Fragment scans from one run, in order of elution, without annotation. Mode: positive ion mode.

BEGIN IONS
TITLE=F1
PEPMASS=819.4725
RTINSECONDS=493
146.979 11
184.072 75
185.074 5
221.059 4
321.143 14
421.231 100
422.232 12
423.236 4
END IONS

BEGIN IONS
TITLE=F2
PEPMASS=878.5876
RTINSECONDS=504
146.978 100
184.070 15
305.979 41
467.238 7
605.541 9
623.498 8
624.505 13
625.512 8
627.526 26
628.543 20
747.487 11
748.504 11
751.525 45
752.528 22
806.561 10
807.569 16
810.598 73
811.492 10
811.571 18
811.615 27
812.557 11
812.607 11
END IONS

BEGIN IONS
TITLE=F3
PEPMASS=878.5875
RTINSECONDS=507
146.978 100
184.073 9
305.981 17
467.255 8
601.514 12
605.552 15
606.543 12
623.504 18
625.514 9
627.540 42
628.522 16
747.487 10
748.482 12
751.522 49
752.525 17
806.573 14
807.530 9
807.580 26
808.587 10
810.602 95
811.598 38
812.593 11
END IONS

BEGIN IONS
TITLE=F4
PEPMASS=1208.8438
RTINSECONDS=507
146.980 16
184.070 13
623.507 5
627.521 7
628.525 5
747.503 5
748.507 5
749.503 5
751.517 21
752.514 11
780.487 5
780.553 12
781.558 9
806.566 33
807.571 20
808.505 4
808.563 10
810.463 6
810.599 100
811.597 57
812.606 16
813.616 4
END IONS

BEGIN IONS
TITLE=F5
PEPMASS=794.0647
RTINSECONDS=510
146.979 10
184.072 100
185.076 21
186.076 9
597.486 3
721.474 6
747.503 3
751.523 4
780.554 13
781.561 7
782.565 3
790.626 10
791.625 3
END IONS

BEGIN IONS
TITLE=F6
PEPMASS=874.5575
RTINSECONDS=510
146.980 100
164.995 11
184.075 28
601.522 14
605.556 29
621.464 12
622.486 11
623.500 36
624.500 14
625.521 11
627.537 42
747.495 47
748.457 14
748.501 19
751.516 41
804.568 18
806.561 64
807.568 37
808.549 12
808.586 14
810.596 73
811.605 15
END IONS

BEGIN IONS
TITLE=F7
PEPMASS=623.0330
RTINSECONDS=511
205.041 9
289.939 15
291.937 9
309.950 8
331.956 11
333.948 10
351.962 16
393.967 30
413.978 21
414.960 7
415.972 18
416.966 8
421.230 12
455.978 22
457.982 11
475.986 34
477.991 48
478.987 9
540.004 95
541.009 20
558.019 24
623.033 100
END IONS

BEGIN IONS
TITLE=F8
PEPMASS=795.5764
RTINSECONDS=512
146.980 20
184.072 100
185.074 9
186.075 3
575.501 3
597.477 7
623.497 4
627.528 5
721.480 8
722.478 3
737.517 3
747.492 5
751.515 6
752.532 3
780.546 19
781.558 9
782.564 5
784.590 4
788.623 4
END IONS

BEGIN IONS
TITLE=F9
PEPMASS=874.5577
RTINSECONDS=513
146.980 100
184.073 19
601.512 8
605.548 15
621.456 7
621.498 7
623.501 34
624.505 12
625.499 8
627.518 27
745.479 13
747.424 8
747.507 33
748.483 12
749.505 11
751.522 25
804.553 8
806.562 55
807.567 31
808.577 16
809.606 7
810.600 51
END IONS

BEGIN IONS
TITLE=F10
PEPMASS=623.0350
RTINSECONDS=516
191.959 8
269.937 9
285.947 6
287.937 5
331.957 15
351.960 7
393.936 9
393.970 22
413.974 12
415.972 10
416.970 6
421.231 10
455.989 17
457.987 6
475.991 19
477.994 33
539.871 5
539.917 6
540.007 100
541.011 21
558.024 29
559.020 5
END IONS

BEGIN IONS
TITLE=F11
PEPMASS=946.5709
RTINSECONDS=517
146.980 90
184.076 12
597.470 12
605.542 11
623.505 15
627.526 36
628.522 11
721.471 10
747.464 11
748.490 9
751.521 44
752.511 25
780.560 16
806.558 14
807.587 17
808.590 21
810.467 11
810.601 100
811.492 9
811.539 18
811.597 30
812.612 10
END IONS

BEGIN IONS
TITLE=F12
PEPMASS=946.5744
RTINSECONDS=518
146.980 69
421.216 11
605.508 10
623.508 10
627.538 33
628.535 17
747.475 10
748.498 8
751.523 43
752.538 19
753.508 12
780.547 17
806.513 9
806.575 20
807.573 18
808.506 9
808.593 17
810.467 10
810.600 100
811.509 10
811.592 32
812.580 13
END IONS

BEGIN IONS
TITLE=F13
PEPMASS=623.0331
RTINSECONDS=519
205.039 7
289.944 9
291.936 8
292.928 6
321.135 6
331.951 12
351.953 8
393.976 14
395.950 8
413.974 12
415.968 11
421.240 17
455.981 10
457.982 8
475.993 17
477.989 30
478.982 8
539.928 18
540.002 100
540.992 10
558.020 30
623.031 78
END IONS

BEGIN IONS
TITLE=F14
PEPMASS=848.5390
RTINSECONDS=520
146.979 91
164.994 13
184.073 27
421.235 14
465.236 9
575.505 23
576.500 11
577.520 8
597.397 7
597.485 53
598.482 24
627.521 8
628.538 8
721.475 56
722.486 23
723.431 10
780.385 8
780.427 8
780.557 100
781.550 48
782.544 18
811.598 10
END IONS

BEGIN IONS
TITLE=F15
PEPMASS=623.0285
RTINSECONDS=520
125.990 8
289.945 11
290.925 7
291.941 8
311.940 8
329.954 7
331.950 11
351.958 16
393.977 20
413.974 26
414.954 7
415.972 15
421.230 17
455.991 25
457.983 7
475.993 27
477.987 42
540.010 95
540.991 9
541.011 12
558.025 48
623.031 100
END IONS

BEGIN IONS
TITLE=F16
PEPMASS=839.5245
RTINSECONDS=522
146.978 8
184.072 29
321.142 12
421.229 100
422.234 19
721.487 3
780.549 4
END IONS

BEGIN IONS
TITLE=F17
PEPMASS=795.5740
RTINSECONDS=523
146.979 22
184.072 100
185.074 8
186.077 6
597.488 7
611.500 4
627.544 3
653.557 5
654.552 3
721.474 6
722.471 6
735.492 6
737.523 4
747.499 5
751.534 11
752.515 4
780.549 18
781.560 10
782.553 3
782.583 4
784.593 4
788.619 4
END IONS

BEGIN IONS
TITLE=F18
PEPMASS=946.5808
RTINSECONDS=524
146.981 63
597.463 7
605.552 14
623.494 11
627.536 23
747.492 15
748.479 8
751.398 7
751.529 38
752.540 16
753.535 7
780.479 6
780.558 11
806.539 15
807.566 19
808.572 9
810.482 11
810.601 100
811.522 12
811.602 43
812.530 7
812.618 11
END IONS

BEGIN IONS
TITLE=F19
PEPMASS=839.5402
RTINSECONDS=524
146.979 50
184.070 100
185.072 8
321.136 11
421.146 10
421.231 87
422.226 14
597.447 5
597.493 6
598.494 9
631.570 5
632.560 4
653.540 5
654.556 4
654.617 6
721.475 7
751.521 5
778.545 4
780.548 18
781.561 10
836.614 5
837.617 5
END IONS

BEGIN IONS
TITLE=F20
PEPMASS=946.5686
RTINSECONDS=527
146.979 53
147.984 11
605.555 22
623.498 8
627.534 26
747.489 12
749.515 8
751.435 11
751.526 37
752.468 10
752.535 15
780.548 10
806.530 11
806.589 22
807.578 17
808.577 9
809.586 8
810.473 11
810.596 100
811.515 16
811.593 46
812.611 16
END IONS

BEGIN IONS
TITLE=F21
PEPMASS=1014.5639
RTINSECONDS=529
146.982 57
240.210 10
421.227 15
605.540 10
627.533 24
721.486 9
747.491 12
748.496 8
751.524 32
751.574 11
752.473 9
752.550 15
780.557 14
806.543 20
806.580 21
807.572 21
808.530 9
808.586 16
810.464 10
810.596 100
811.596 59
812.608 23
END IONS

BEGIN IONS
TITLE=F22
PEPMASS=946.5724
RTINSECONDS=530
146.981 50
200.955 12
421.234 17
605.543 16
623.501 10
624.499 13
627.535 28
628.546 14
751.432 8
751.525 41
752.524 19
753.536 10
780.541 13
782.495 8
806.574 13
807.570 10
808.569 10
810.596 100
811.539 18
811.600 50
812.582 10
812.626 11
END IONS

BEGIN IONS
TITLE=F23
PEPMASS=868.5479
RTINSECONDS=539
146.980 100
184.065 12
226.949 17
270.979 13
321.136 11
421.234 52
422.222 16
605.495 11
605.557 19
621.472 13
623.496 14
624.511 15
627.527 37
628.519 15
751.533 58
752.505 16
752.546 13
806.570 16
807.568 13
810.605 95
811.616 33
812.606 23
END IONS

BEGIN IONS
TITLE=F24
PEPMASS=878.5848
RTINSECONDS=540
146.980 100
164.994 5
305.983 8
421.231 7
422.237 4
605.545 15
606.560 8
623.505 6
625.503 6
627.532 30
628.538 17
748.492 5
751.524 42
752.506 10
753.535 7
806.568 8
807.572 8
808.578 6
810.418 7
810.593 74
811.604 46
812.624 13
END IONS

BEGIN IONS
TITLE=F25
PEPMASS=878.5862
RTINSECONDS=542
146.939 7
146.979 83
164.994 7
216.921 7
265.249 6
305.967 10
421.224 10
422.239 6
605.491 7
605.548 18
606.534 7
606.565 9
627.532 35
628.528 17
751.525 49
752.527 19
807.578 12
808.611 7
810.470 9
810.603 100
811.612 42
812.620 13
END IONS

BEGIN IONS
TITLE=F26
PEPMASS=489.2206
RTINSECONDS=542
134.998 7
146.982 22
149.025 7
158.962 14
200.952 6
203.047 11
216.902 7
216.926 16
218.924 6
221.052 6
226.947 8
310.831 6
321.139 41
322.154 10
421.231 100
422.193 6
422.245 15
487.312 5
END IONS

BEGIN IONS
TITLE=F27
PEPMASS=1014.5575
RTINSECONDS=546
146.980 47
216.925 6
218.910 7
421.226 14
422.226 6
598.497 6
627.519 19
628.524 7
747.503 9
748.501 6
751.442 8
751.531 29
752.443 7
752.535 13
780.518 9
806.558 11
807.513 7
807.554 8
810.429 9
810.596 100
811.595 48
812.575 11
END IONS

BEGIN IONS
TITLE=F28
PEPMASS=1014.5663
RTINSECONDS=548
146.982 46
226.950 10
421.181 8
421.237 18
422.232 9
627.533 22
747.471 11
751.477 13
751.527 21
752.526 9
780.534 21
806.524 8
806.583 16
807.538 8
807.584 16
808.559 11
810.406 9
810.601 100
811.502 11
811.600 52
812.507 12
812.599 17
END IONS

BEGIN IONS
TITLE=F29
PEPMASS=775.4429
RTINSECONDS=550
146.979 11
174.944 3
184.072 100
185.073 6
200.957 5
216.929 4
226.952 5
321.141 7
336.928 4
377.202 12
421.176 6
421.234 40
422.238 10
708.398 3
721.461 4
END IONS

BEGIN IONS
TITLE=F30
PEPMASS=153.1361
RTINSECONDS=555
96.075 13
111.093 12
125.087 4
125.105 6
153.137 100
END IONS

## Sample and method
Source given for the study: animalia
Mass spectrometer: maXis
Preparation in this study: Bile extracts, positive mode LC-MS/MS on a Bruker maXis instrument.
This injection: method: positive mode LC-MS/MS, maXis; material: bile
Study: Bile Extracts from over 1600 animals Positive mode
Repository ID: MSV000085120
